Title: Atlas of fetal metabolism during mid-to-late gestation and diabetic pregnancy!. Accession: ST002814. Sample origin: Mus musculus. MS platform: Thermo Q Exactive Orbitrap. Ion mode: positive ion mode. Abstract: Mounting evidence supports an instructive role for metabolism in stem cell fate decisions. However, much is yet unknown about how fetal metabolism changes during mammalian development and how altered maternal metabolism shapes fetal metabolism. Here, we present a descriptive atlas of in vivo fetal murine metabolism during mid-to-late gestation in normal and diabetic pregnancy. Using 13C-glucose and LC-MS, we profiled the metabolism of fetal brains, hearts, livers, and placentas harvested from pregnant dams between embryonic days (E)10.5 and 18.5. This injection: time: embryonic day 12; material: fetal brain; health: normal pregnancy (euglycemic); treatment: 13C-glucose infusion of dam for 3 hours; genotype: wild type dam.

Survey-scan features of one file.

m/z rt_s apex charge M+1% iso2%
235.097 781 1.0e4 - - -
181.122 781 9.9e3 - - -
229.199 781 9.0e3 - - -
368.194 781 8.8e3 - - -
253.179 781 8.6e3 - - -
196.117 781 8.0e3 - - -
169.085 781 7.6e3 - - -
300.201 781 7.5e3 - - -
243.073 781 7.1e3 - - -
175.112 784 1.8e5 - - -
137.071 784 1.6e5 - - -
123.040 784 1.4e5 1 11 -
175.133 784 7.5e4 - - -
238.114 784 6.6e4 - - -
175.181 784 6.4e4 - - -
212.115 784 3.9e4 - - -
175.140 784 3.4e4 - - -
213.074 784 2.5e4 - - -
317.058 784 2.2e4 - - -
259.074 784 1.6e4 - - -
136.075 784 9.3e3 - - -
184.133 784 8.8e3 - - -
354.283 784 8.4e3 - - -
415.209 784 8.3e3 - - -
216.195 784 8.0e3 - - -
187.132 784 7.9e3 - - -
166.049 784 7.3e3 - - -
136.105 784 7.2e3 - - -
182.117 784 6.7e3 - - -
118.072 784 6.6e3 - - -
206.139 784 6.4e3 - - -
175.105 788 4.4e4 - - -
201.972 788 2.1e4 - - -
536.163 788 9.6e3 - - -
428.035 788 9.2e3 - - -
99.055 788 7.2e3 - - -
113.071 788 7.1e3 - - -
175.179 791 8.0e4 - - -
255.097 791 4.1e4 - - -
203.006 791 4.1e4 - - -
178.986 791 1.1e4 - - -
332.053 791 1.1e4 - - -
164.136 791 9.3e3 - - -
158.921 791 8.8e3 - - -
445.163 791 7.4e3 - - -
227.138 791 6.9e3 - - -
137.071 794 2.2e5 1 8 -
175.128 794 1.1e5 - - -
142.948 794 6.5e4 - - -
275.090 794 2.8e4 - - -
218.984 794 1.7e4 - - -
221.016 794 1.5e4 - - -
354.034 794 1.5e4 - - -
215.015 794 1.4e4 - - -
171.101 794 1.0e4 - - -
239.932 794 9.6e3 - - -
336.914 794 9.4e3 - - -
172.169 794 9.1e3 - - -
144.138 794 8.9e3 - - -
284.195 794 8.7e3 - - -
154.990 794 8.2e3 - - -
187.107 794 7.9e3 - - -
205.004 794 7.8e3 - - -
163.075 794 7.4e3 - - -
230.174 794 7.1e3 - - -
164.066 798 2.1e5 1 14 16
125.038 798 1.9e4 - - -
217.949 798 1.9e4 - - -
709.932 798 1.1e4 - - -
330.201 798 7.3e3 - - -
170.092 798 6.7e3 - - -
432.885 798 6.3e3 - - -
255.231 798 6.3e3 - - -
212.105 801 6.8e4 - - -
198.007 801 7.3e3 - - -
260.010 801 7.0e3 - - -
217.081 805 7.7e3 - - -
244.033 805 7.1e3 - - -
118.100 805 6.5e3 - - -
244.932 805 6.4e3 - - -
186.911 805 6.3e3 - - -
232.117 805 6.1e3 - - -
210.061 805 6.1e3 - - -
171.120 805 5.9e3 - - -
299.257 805 5.9e3 - - -
189.123 808 2.0e4 - - -
189.122 808 1.2e4 - - -
129.066 808 7.6e3 - - -
241.085 808 7.1e3 - - -
354.022 808 6.7e3 - - -
100.039 808 5.7e3 - - -
451.118 811 5.6e4 1 22 -
212.013 811 4.5e4 - - -
189.163 811 2.7e4 - - -
189.065 811 2.5e4 - - -
473.100 811 2.3e4 - - -
189.103 811 2.1e4 - - -
180.904 811 7.8e3 - - -
392.286 811 7.5e3 - - -
250.179 811 6.4e3 - - -
323.169 811 4.9e3 - - -
211.116 815 4.3e4 - - -
144.113 815 3.9e4 - - -
400.221 815 3.2e4 - - -
233.098 815 1.4e4 - - -
252.129 815 1.4e4 - - -
112.051 815 7.9e3 - - -
251.096 815 7.5e3 - - -
233.123 815 6.8e3 - - -
225.020 815 6.5e3 - - -
143.070 815 5.8e3 - - -
428.035 815 5.4e3 - - -
128.082 815 5.2e3 - - -
262.906 815 4.9e3 - - -
190.131 818 6.6e4 - - -
212.060 818 5.9e4 - - -
189.106 818 3.2e4 - - -
189.143 818 2.8e4 - - -
163.032 818 2.5e4 - - -
291.067 818 1.7e4 - - -
220.924 818 1.6e4 - - -
242.998 818 1.6e4 - - -
222.920 818 1.4e4 - - -
172.107 818 1.4e4 - - -
189.169 818 1.3e4 - - -
189.098 818 1.2e4 - - -
621.316 818 1.1e4 - - -
227.199 818 7.5e3 - - -
123.117 818 7.2e3 - - -
342.169 818 6.1e3 - - -
214.179 818 5.8e3 - - -
200.967 818 5.5e3 - - -
124.043 818 5.4e3 - - -
212.124 822 2.4e4 - - -
212.136 822 2.2e4 - - -
193.001 822 1.1e4 - - -
110.060 822 5.5e3 - - -
189.145 825 1.6e4 - - -
212.175 829 4.5e4 - - -
212.010 829 3.5e4 - - -
288.252 829 6.1e3 - - -
226.179 829 6.0e3 - - -
255.231 829 5.5e3 - - -
118.082 829 5.4e3 - - -
284.869 832 4.7e4 - - -
320.927 832 8.6e3 - - -
473.974 832 8.2e3 - - -
342.201 832 7.2e3 - - -
278.861 832 7.0e3 - - -
325.883 832 6.1e3 - - -
186.185 832 5.3e3 - - -
262.887 836 9.3e4 - - -
274.958 836 9.3e4 - - -
279.914 836 5.6e4 - - -
306.851 836 1.5e4 - - -
325.895 836 1.4e4 - - -
469.019 836 1.2e4 - - -
212.066 836 1.1e4 - - -
366.909 836 1.0e4 - - -
344.927 836 8.3e3 - - -
300.843 836 7.6e3 - - -
360.905 836 7.3e3 - - -
212.013 839 4.0e4 - - -
270.180 843 7.3e3 - - -
277.094 843 6.8e3 - - -
220.177 843 6.3e3 - - -
232.190 843 5.7e3 - - -
180.086 846 6.3e3 - - -
220.117 846 5.6e3 - - -
128.082 846 5.4e3 - - -
218.102 850 4.4e3 - - -
337.898 857 1.5e5 - - -
354.924 857 1.1e5 - - -
359.879 857 4.1e4 - - -
342.853 857 4.1e4 - - -
364.835 857 3.5e4 - - -
400.894 857 2.3e4 - - -
468.857 857 6.2e3 - - -
217.081 857 5.5e3 - - -
116.107 857 4.3e3 - - -
212.051 861 1.5e4 - - -
386.816 861 1.2e4 - - -
405.849 861 1.1e4 - - -
416.871 861 6.2e3 - - -
104.099 861 5.4e3 - - -
104.059 861 5.4e3 - - -
88.058 861 3.8e3 - - -
212.074 864 2.4e4 - - -
252.047 868 5.1e3 - - -
84.081 868 4.6e3 - - -
124.043 871 5.2e3 - - -
205.004 871 4.4e3 - - -
353.205 875 4.7e3 - - -
201.148 875 4.3e3 - - -
122.096 878 4.4e3 - - -
710.076 882 8.4e3 - - -
215.076 885 7.5e3 - - -
198.148 885 5.7e3 - - -
81.017 885 5.6e3 - - -
331.001 885 5.3e3 - - -
